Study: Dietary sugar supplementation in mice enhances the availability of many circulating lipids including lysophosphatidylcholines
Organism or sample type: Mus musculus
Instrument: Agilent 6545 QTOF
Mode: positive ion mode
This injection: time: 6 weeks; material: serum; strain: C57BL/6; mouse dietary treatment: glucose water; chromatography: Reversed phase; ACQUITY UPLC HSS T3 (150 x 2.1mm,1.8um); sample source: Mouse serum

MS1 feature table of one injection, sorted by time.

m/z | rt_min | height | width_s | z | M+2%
249.2 | 1.34 | 7.0e2 | 4 | - | -
622.4 | 1.34 | 5.8e2 | 6 | - | -
188.1 | 1.34 | 5.7e2 | 6 | - | -
246.2 | 1.34 | 5.1e2 | 4 | - | -
187.1 | 1.34 | 5.0e2 | 6 | - | -
234.1 | 1.34 | 4.6e2 | 3 | - | -
190.1 | 1.34 | 4.3e2 | 6 | - | -
242.2 | 1.34 | 4.2e2 | 2 | - | -
250.1 | 1.34 | 3.9e2 | 2 | - | -
150.1 | 1.34 | 3.3e2 | 3 | - | -
223.1 | 1.34 | 2.6e2 | 5 | - | -
154.1 | 1.35 | 1.3e3 | 4 | - | -
599.4 | 1.35 | 1.2e3 | 3 | 1 | -
393.2 | 1.35 | 1.2e3 | 2 | - | -
193.2 | 1.35 | 1.1e3 | 3 | - | -
216.2 | 1.35 | 1.1e3 | 2 | - | -
358.2 | 1.35 | 1.0e3 | 6 | - | -
302.2 | 1.35 | 1.0e3 | 6 | - | -
297.1 | 1.35 | 9.4e2 | 5 | - | -
261.1 | 1.35 | 8.9e2 | 2 | - | -
176.1 | 1.35 | 8.1e2 | 3 | - | -
404.2 | 1.35 | 8.0e2 | 5 | - | -
169.1 | 1.35 | 7.6e2 | 3 | - | -
170.1 | 1.35 | 7.5e2 | 3 | - | -
198.1 | 1.35 | 6.8e2 | 2 | - | -
180.1 | 1.35 | 6.0e2 | 7 | - | -
212.1 | 1.35 | 5.9e2 | 6 | - | -
199.1 | 1.35 | 5.2e2 | 5 | - | -
157.1 | 1.35 | 5.1e2 | 10 | - | -
209.1 | 1.35 | 4.9e2 | 4 | - | -
262.2 | 1.35 | 4.6e2 | 4 | - | -
226.2 | 1.35 | 4.3e2 | 4 | - | -
222.1 | 1.35 | 4.2e2 | 5 | - | -
178.1 | 1.35 | 3.6e2 | 8 | - | -
210.1 | 1.35 | 3.4e2 | 8 | - | -
223.2 | 1.35 | 3.4e2 | 5 | - | -
153.1 | 1.36 | 1.6e3 | 5 | - | -
481.3 | 1.36 | 1.5e3 | 2 | - | -
407.2 | 1.36 | 1.4e3 | 5 | - | -
235.2 | 1.36 | 1.4e3 | 4 | - | -
